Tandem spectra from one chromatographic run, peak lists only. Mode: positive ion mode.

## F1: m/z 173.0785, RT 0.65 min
strong (>30%): 173.080
medium (5-30%): 86.099 89.942 90.949 112.958 122.042 125.097 128.106 130.964 132.099 148.974 150.009 162.007 170.017
weak (<5%): 87.041 156.078

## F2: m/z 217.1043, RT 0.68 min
strong (>30%): 217.104
medium (5-30%): 74.954 79.057 84.961 144.079 145.076 153.952 170.083 173.085 173.112 175.050 187.918
weak (<5%): 149.021

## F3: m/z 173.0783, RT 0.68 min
strong (>30%): 173.077
medium (5-30%): 86.097 112.070 122.012 122.042 130.969 131.930 132.105 149.940 150.009 154.969
weak (<5%): 95.082

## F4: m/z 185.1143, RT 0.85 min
strong (>30%): 185.114
medium (5-30%): 113.959 115.968 117.979 118.942 125.974 126.965 127.075 132.966 142.962 143.995 148.005 161.940 161.971 163.937 167.145 174.988 179.985 181.955

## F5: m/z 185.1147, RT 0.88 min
strong (>30%): 185.113
medium (5-30%): 97.966 102.091 111.970 114.973 139.953 152.021 155.969 156.980 159.971 161.969 171.971 174.986 179.955 181.947 182.066
weak (<5%): 95.086 112.109 116.944 117.980 118.941 125.959 136.952 143.952 146.959 169.082 179.979

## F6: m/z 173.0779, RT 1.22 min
strong (>30%): 136.067 145.074 149.947 150.016 173.077
medium (5-30%): 84.959 97.990 109.100 113.093 138.066 139.961 140.952 141.069 148.985 149.024 149.975 150.081 155.976 159.089 161.084 162.051 171.061
weak (<5%): 127.966

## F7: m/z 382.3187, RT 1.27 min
strong (>30%): 183.149
medium (5-30%): 83.083 156.139 157.146 184.150 248.116
weak (<5%): 205.140 230.117 334.157 338.209 340.217

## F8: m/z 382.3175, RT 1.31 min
strong (>30%): 156.140 183.149
medium (5-30%): 157.057 162.972 171.142 184.153 189.058 200.172 206.084 250.909 255.946 269.856 327.122 372.184
weak (<5%): 121.089 138.984 157.145 163.029 272.102 316.910 329.200 367.222

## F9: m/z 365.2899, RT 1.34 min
strong (>30%): 156.138 183.150
medium (5-30%): 85.066 138.066 141.043 144.079 145.102 150.026 155.971 157.144 184.153 239.000 272.139 289.090 294.113 305.236 310.891 317.192 318.006 347.881
weak (<5%): 290.909 292.058 363.179

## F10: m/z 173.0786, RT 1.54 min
strong (>30%): 173.080
medium (5-30%): 84.954 91.939 109.103 117.934 125.958 126.999 129.055 130.981 131.934 132.001 136.074 145.079 146.912 148.978 150.010 159.079
weak (<5%): 131.051 153.957

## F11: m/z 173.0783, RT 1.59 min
strong (>30%): 173.080
medium (5-30%): 87.046 97.991 120.980 122.020 124.956 138.067 140.952 144.000 145.074 148.977 149.940 150.020

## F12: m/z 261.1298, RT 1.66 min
strong (>30%): 261.130
medium (5-30%): 83.979 115.076 171.067 181.957 223.047 228.091 243.114 254.959 257.107

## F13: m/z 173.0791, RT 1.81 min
strong (>30%): 173.078
medium (5-30%): 84.962 85.964 90.903 122.016 125.962 125.984 131.925 131.951 131.971 132.004 138.076 144.982 148.975 149.938 150.013 162.009 167.959

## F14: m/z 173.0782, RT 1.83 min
strong (>30%): 173.082
medium (5-30%): 80.992 89.057 97.989 113.967 126.998 130.969 131.910 142.829 143.997 144.970 145.077 148.978 149.943 150.014 155.108 155.957 155.973 160.975 163.002 167.951
weak (<5%): 132.930

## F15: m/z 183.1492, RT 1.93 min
strong (>30%): 97.968 113.964 131.973 141.960 156.138 159.970 177.979 183.146
medium (5-30%): 81.063 96.970 101.950 114.968 115.986 119.950 120.949 123.080 137.099 138.922 142.986 156.975 160.975

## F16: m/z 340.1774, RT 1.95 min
strong (>30%): 340.177
medium (5-30%): 89.061 134.071 137.131 163.025 177.111 179.122 183.207 191.085 191.173 200.026 205.018 226.064 230.118 263.907 280.870 282.839 312.201 313.217 315.861 315.885 315.913 317.066 317.116 333.894 338.665
weak (<5%): 185.009 258.891 331.207

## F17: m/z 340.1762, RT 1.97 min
strong (>30%): 340.179
medium (5-30%): 155.102 188.099 203.135
weak (<5%): 84.082 108.036 134.083 173.123 195.867 218.025 227.056 244.093 273.854 312.304 332.207 338.111

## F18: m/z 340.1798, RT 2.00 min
strong (>30%): 340.179
medium (5-30%): 131.070 132.069 145.996 154.058 154.084 169.042 193.079 199.029 207.052 227.041 306.081 315.198 338.177
weak (<5%): 198.833 280.974 299.059 301.197 323.862

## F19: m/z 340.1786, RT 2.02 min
strong (>30%): 340.178
medium (5-30%): 131.000 193.073 195.972 325.914
weak (<5%): 80.055 89.059 131.983 133.088 174.987 176.977 178.996 188.074 207.880 210.989 218.034 251.085 269.246 301.135 322.131 323.095 329.690

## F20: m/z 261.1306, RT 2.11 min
strong (>30%): 261.133
medium (5-30%): 84.960 96.939 147.981 172.997 187.937 194.035 201.087 210.101 216.014 217.921
weak (<5%): 218.058 243.137 247.905 259.115

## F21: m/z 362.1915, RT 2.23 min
strong (>30%): 362.191
medium (5-30%): 133.085
weak (<5%): 89.059 90.066 105.043 121.062 144.077 155.097 163.025 166.092 168.107 174.058 177.119 188.088 189.065 192.906 201.049 201.118 221.139 227.108 236.084 250.117 283.268 284.167 292.201 302.893 307.193 322.121 335.165 339.215 360.178

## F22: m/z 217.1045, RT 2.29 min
strong (>30%): 217.103
medium (5-30%): 93.072 99.118 125.083 135.112 151.937 215.092 215.127

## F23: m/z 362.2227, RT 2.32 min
strong (>30%): 89.060 124.082 133.087 177.109
medium (5-30%): 88.048 102.067 107.045 119.044 134.089 146.094 163.050 163.079 164.102 173.111 175.092 190.004 193.051 217.091 221.140 225.109 239.146 243.178 278.061 282.884 283.178 285.006 287.009 301.248 306.082 318.943 343.133 350.190 360.137
weak (<5%): 191.971 281.181

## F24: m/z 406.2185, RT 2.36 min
strong (>30%): 406.219
medium (5-30%): 89.061 133.086 166.085 403.710 404.210
weak (<5%): 90.062 102.067 107.069 124.082 134.089 144.078 146.094 151.033 164.105 173.962 175.972 177.111 181.104 183.077 190.067 206.043 210.118 216.123 220.103 240.108 251.082 329.072 337.208 357.230 403.221

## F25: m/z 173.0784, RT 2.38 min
strong (>30%): 149.944 173.076
medium (5-30%): 89.939 113.094 113.963 129.092 131.931 140.954 150.012 151.010

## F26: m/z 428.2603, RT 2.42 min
strong (>30%): 89.060 133.086 177.113
medium (5-30%): 80.055 102.067 124.080 129.054 134.089 144.074 146.092 155.100 178.079 188.103 207.094 221.135 235.102
weak (<5%): 180.081 236.099 425.734 426.228

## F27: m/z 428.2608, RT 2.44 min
strong (>30%): 89.060 133.086 207.088
medium (5-30%): 88.048 90.062 102.069 107.074 111.069 124.081 134.091 146.093 153.067 153.087 155.100 168.105 177.113 179.084 180.081 188.103 190.063 191.069 195.112 221.137 235.097 238.102 287.150
weak (<5%): 113.060 132.962 157.024 164.047 167.076 176.060 178.075 208.094 400.151 425.848

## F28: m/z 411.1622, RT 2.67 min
strong (>30%): 411.165
medium (5-30%): 95.051 109.102 129.075 130.090 133.080 153.061 182.059 182.071 196.095 215.106 219.136 231.100 269.183 271.202 327.103 348.137 351.141 409.158
weak (<5%): 80.055 90.061 109.060 119.051 150.101 151.112 197.058 207.057 239.112 240.071 269.128 291.123 307.111 309.093 322.881 355.173 394.138

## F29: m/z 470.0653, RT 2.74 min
strong (>30%): 390.108 470.065
medium (5-30%): 391.111

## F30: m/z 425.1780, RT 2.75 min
strong (>30%): 425.179
medium (5-30%): 87.042 94.068 95.050 95.089 103.076 105.074 117.088 119.082 121.073 133.080 145.102 153.105 157.077 157.106 160.074 182.071 193.050 196.145 199.122 214.131 229.143 231.088 242.078 256.245 275.111 285.139 310.130 317.167 328.161 355.223 365.166 365.203 366.129 366.154 390.113

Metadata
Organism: Homo sapiens
MS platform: maXis
Preparation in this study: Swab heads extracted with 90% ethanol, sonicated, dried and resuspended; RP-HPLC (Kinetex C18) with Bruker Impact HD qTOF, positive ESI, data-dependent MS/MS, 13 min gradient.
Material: feces (swab extract)
Method: RP C18 LC-MS/MS positive, maXis qTOF
Extract: 90% ethanol
Title: AMG 500 antibiotics 09222016
